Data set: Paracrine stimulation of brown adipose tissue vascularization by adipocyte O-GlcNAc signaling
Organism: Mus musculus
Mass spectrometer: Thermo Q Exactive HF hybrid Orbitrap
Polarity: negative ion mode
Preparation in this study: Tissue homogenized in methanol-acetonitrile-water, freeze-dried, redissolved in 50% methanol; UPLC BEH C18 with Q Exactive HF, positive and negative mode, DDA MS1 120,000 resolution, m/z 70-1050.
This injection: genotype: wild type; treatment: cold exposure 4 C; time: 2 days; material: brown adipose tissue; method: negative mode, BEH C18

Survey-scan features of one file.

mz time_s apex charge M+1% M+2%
242.9433 637 1.9e4 - - -
407.2954 637 8.9e4 1 34 -
424.9277 637 3.9e4 - - -
185.1183 638 1.8e4 - - -
115.9207 638 1.1e5 - - -
384.9352 638 5.0e4 - - -
467.2862 638 4.1e4 1 21 -
297.2796 638 4.1e4 - - -
166.9825 638 2.3e4 - - -
813.4926 638 2.2e4 1 47 -
374.9064 638 1.5e4 - - -
745.5041 639 1.7e5 1 41 9
260.9578 639 3.5e4 - - -
210.9367 639 2.2e4 - - -
492.9147 639 1.8e4 - - -
923.5085 639 1.7e4 - - -
414.8988 639 1.5e4 - - -
924.5973 639 1.3e4 1 47 -
220.9654 640 1.1e5 - - -
333.2798 640 9.0e4 1 24 -
383.2955 640 2.0e4 - - -
150.0020 640 1.7e4 - - -
396.9328 640 2.4e4 - - -
505.3316 641 6.4e4 1 36 -
740.5253 641 2.7e4 1 52 -
698.5153 641 2.1e4 - - -
859.5380 641 1.0e5 1 54 17
356.9403 641 7.7e4 - - -
856.6114 641 4.8e4 1 62 -
495.3029 641 3.6e4 1 37 34
768.5587 641 1.8e4 - - -
159.1028 642 2.1e4 - - -
99.0088 642 1.8e4 - - -
322.9042 642 1.4e4 - - -
457.3338 642 1.3e4 - - -
403.3064 643 3.2e5 1 22 -
723.5969 643 8.0e4 1 44 12
186.9295 643 2.0e4 - - -
722.6006 643 1.9e4 - - -
774.5304 643 1.6e4 1 58 -
